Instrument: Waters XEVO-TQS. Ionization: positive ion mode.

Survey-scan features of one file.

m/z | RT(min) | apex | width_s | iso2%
590.205 | 7.29 | 1.3e8 | 8 | -
590.269 | 7.29 | 1.3e8 | 8 | -
590.333 | 7.29 | 1.3e8 | 8 | -
590.397 | 7.29 | 1.3e8 | 8 | -
590.525 | 7.29 | 1.3e8 | 8 | -
590.653 | 7.29 | 1.3e8 | 8 | -
502.239 | 7.29 | 1.3e8 | 8 | -
501.983 | 7.29 | 1.3e8 | 8 | -
502.047 | 7.29 | 1.3e8 | 6 | -
502.111 | 7.29 | 1.3e8 | 8 | -
502.175 | 7.29 | 1.3e8 | 8 | -
634.635 | 7.29 | 1.3e8 | 8 | -
634.187 | 7.29 | 1.3e8 | 8 | -
634.571 | 7.29 | 1.3e8 | 8 | -
634.251 | 7.29 | 1.3e8 | 8 | -
633.995 | 7.29 | 1.3e8 | 8 | -
634.059 | 7.29 | 1.3e8 | 8 | -
634.123 | 7.29 | 1.3e8 | 8 | -
634.379 | 7.29 | 1.3e8 | 8 | -
634.315 | 7.29 | 1.3e8 | 8 | -
634.507 | 7.29 | 1.3e8 | 8 | -
634.443 | 7.29 | 1.3e8 | 8 | -
634.955 | 7.29 | 1.3e8 | 8 | -
144.568 | 7.32 | 1.3e8 | 177 | -
360.422 | 7.39 | 1.3e8 | 169 | -
482.135 | 7.49 | 1.3e8 | 10 | -
482.199 | 7.49 | 1.3e8 | 8 | -
482.263 | 7.49 | 1.3e8 | 10 | -
482.327 | 7.49 | 1.3e8 | 10 | -
482.391 | 7.49 | 1.3e8 | 10 | -
482.455 | 7.49 | 1.3e8 | 10 | -
482.519 | 7.49 | 1.3e8 | 8 | -
482.583 | 7.49 | 1.3e8 | 8 | -
482.647 | 7.49 | 1.3e8 | 8 | -
482.711 | 7.49 | 1.3e8 | 8 | -
482.776 | 7.49 | 1.3e8 | 10 | -
482.839 | 7.49 | 1.3e8 | 8 | -
482.071 | 7.49 | 1.3e8 | 8 | -
481.815 | 7.49 | 1.3e8 | 8 | -
481.879 | 7.49 | 1.3e8 | 8 | -
481.943 | 7.49 | 1.3e8 | 8 | -
482.007 | 7.49 | 1.3e8 | 8 | -
525.991 | 7.53 | 1.3e8 | 8 | -
526.055 | 7.53 | 1.3e8 | 8 | -
523.942 | 7.53 | 1.3e8 | 18 | -
524.006 | 7.53 | 1.3e8 | 18 | -
524.070 | 7.53 | 1.3e8 | 18 | -
524.134 | 7.53 | 1.3e8 | 18 | -
524.199 | 7.53 | 1.3e8 | 18 | -
524.263 | 7.53 | 1.3e8 | 18 | -
524.327 | 7.53 | 1.3e8 | 20 | -
524.390 | 7.53 | 1.3e8 | 18 | -
524.583 | 7.53 | 1.3e8 | 18 | -
361.511 | 7.53 | 1.3e8 | 165 | -
819.906 | 7.53 | 1.3e8 | 8 | -
820.866 | 7.53 | 1.3e8 | 8 | -
821.122 | 7.53 | 1.3e8 | 8 | -
821.186 | 7.53 | 1.3e8 | 8 | -
821.250 | 7.53 | 1.3e8 | 8 | -
821.314 | 7.53 | 1.3e8 | 8 | -
821.378 | 7.53 | 1.3e8 | 8 | -
821.442 | 7.53 | 1.3e8 | 8 | -
525.159 | 7.56 | 1.3e8 | 14 | -
525.223 | 7.56 | 1.3e8 | 12 | -
525.287 | 7.56 | 1.3e8 | 12 | -
525.351 | 7.56 | 1.3e8 | 12 | -
525.415 | 7.56 | 1.3e8 | 12 | -
525.479 | 7.56 | 1.3e8 | 12 | -
525.543 | 7.56 | 1.3e8 | 12 | -
525.607 | 7.56 | 1.3e8 | 12 | -
525.671 | 7.56 | 1.3e8 | 12 | -
525.735 | 7.56 | 1.3e8 | 10 | -
525.863 | 7.56 | 1.3e8 | 10 | -
525.927 | 7.56 | 1.3e8 | 8 | -
525.095 | 7.56 | 1.3e8 | 14 | -
525.031 | 7.56 | 1.3e8 | 12 | -
524.455 | 7.56 | 1.3e8 | 18 | -
524.519 | 7.56 | 1.3e8 | 18 | -
524.647 | 7.56 | 1.3e8 | 18 | -
524.711 | 7.56 | 1.3e8 | 18 | -
524.775 | 7.56 | 1.3e8 | 16 | -
524.839 | 7.56 | 1.3e8 | 16 | -
524.903 | 7.56 | 1.3e8 | 16 | -
524.967 | 7.56 | 1.3e8 | 12 | -
523.878 | 7.56 | 1.3e8 | 18 | -
523.750 | 7.56 | 1.3e8 | 14 | -
523.814 | 7.56 | 1.3e8 | 14 | -
359.590 | 7.56 | 1.3e8 | 167 | -
688.284 | 7.56 | 1.3e8 | 6 | -
688.412 | 7.56 | 1.3e8 | 6 | -
688.220 | 7.56 | 1.3e8 | 6 | -
687.964 | 7.56 | 1.3e8 | 6 | -
688.028 | 7.56 | 1.3e8 | 6 | -
688.092 | 7.56 | 1.3e8 | 6 | -
688.156 | 7.56 | 1.3e8 | 6 | -
819.970 | 7.56 | 1.3e8 | 10 | -
820.034 | 7.56 | 1.3e8 | 10 | -
820.098 | 7.56 | 1.3e8 | 10 | -
820.162 | 7.56 | 1.3e8 | 10 | -
820.226 | 7.56 | 1.3e8 | 10 | -
